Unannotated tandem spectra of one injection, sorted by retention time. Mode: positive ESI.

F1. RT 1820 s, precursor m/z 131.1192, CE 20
MZ: [73.0638,86.0965,131.1197]
relInt: [55,100,38]

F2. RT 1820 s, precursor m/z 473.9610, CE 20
MZ: [464.9585,473.9579]
relInt: [77,100]

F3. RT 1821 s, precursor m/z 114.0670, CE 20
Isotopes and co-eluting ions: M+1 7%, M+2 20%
MZ: [114.0663]
relInt: [100]

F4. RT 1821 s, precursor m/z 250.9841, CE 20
MZ: [196.9658,223.9775,241.9879]
relInt: [60,80,100]

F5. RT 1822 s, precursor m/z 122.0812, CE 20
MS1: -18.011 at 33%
MZ: [122.0967]
relInt: [100]

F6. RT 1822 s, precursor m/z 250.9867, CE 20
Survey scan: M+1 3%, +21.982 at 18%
MZ: [196.9657,223.9779,241.9866,250.9884]
relInt: [56,100,97,33]

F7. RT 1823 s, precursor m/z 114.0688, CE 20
MZ: [114.0665]
relInt: [100]

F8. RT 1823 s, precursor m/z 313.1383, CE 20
MZ: [91.0536]
relInt: [100]

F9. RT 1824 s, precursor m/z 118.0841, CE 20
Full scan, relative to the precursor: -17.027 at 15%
MZ: [72.0813]
relInt: [100]

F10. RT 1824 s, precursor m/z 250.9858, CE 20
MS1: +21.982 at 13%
MZ: [196.9659,223.9764,241.9874,250.9893]
relInt: [65,100,60,46]

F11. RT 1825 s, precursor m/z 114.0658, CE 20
MZ: [114.0670]
relInt: [100]

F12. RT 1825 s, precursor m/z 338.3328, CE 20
MZ: [90.0555]
relInt: [100]

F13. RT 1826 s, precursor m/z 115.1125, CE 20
MZ: [70.0653,72.0805]
relInt: [78,100]

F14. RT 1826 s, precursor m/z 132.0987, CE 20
MZ: [86.0962,89.0711]
relInt: [100,32]

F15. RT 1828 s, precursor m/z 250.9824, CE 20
MZ: [196.9655,223.9764,241.9873]
relInt: [79,100,76]

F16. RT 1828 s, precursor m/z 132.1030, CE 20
MZ: [86.0971]
relInt: [100]

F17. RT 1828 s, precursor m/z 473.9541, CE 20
MZ: [464.9579,473.9547]
relInt: [86,100]

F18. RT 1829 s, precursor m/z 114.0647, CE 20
MZ: [70.0651,114.0673]
relInt: [75,100]

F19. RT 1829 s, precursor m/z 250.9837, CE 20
MZ: [196.9663,223.9771,241.9868,250.9872]
relInt: [82,100,100,58]

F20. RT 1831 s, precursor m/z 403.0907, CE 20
MZ: [385.0810,403.0961]
relInt: [59,100]

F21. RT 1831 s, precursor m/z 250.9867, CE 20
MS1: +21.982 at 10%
MZ: [196.9675,223.9762,241.9873,250.9858]
relInt: [67,100,92,61]

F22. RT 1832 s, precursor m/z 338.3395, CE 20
MZ: [90.0558,338.3437]
relInt: [100,60]

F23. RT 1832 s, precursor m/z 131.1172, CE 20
MZ: [86.0965]
relInt: [100]

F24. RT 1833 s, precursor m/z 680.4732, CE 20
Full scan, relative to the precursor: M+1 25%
MZ: [607.3943,663.4548,664.4597,665.4608]
relInt: [20,100,44,13]

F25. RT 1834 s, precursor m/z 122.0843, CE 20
MZ: [122.0973]
relInt: [100]

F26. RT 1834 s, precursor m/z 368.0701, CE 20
MZ: [72.0809,118.0875]
relInt: [100,100]

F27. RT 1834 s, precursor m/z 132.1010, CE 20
MZ: [86.0963]
relInt: [100]

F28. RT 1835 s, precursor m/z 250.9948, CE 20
MZ: [196.9666,223.9780,241.9876]
relInt: [64,100,84]

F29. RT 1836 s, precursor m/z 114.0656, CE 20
MZ: [70.0651,114.0673]
relInt: [93,100]

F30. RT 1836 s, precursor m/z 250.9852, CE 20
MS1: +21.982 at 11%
MZ: [196.9659,223.9761,241.9865,250.9857]
relInt: [49,100,85,55]

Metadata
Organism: Homo sapiens
Instrument: Bruker Impact II QqTOF
Study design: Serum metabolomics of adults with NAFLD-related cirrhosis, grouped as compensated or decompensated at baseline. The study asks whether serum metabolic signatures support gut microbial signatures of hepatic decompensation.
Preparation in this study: Serum extracted with methanol and methyl tert-butyl ether, polar phase reconstituted in acetonitrile/water; HILIC (SeQuant ZIC-pHILIC) LC-MS/MS on Bruker Impact II QqTOF, data-dependent acquisition, positive mode.
Clinical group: compensated NAFLD-related cirrhosis
Material: serum
Method: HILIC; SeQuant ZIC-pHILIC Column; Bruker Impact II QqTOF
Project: Cirrhosis-related metabolomics study
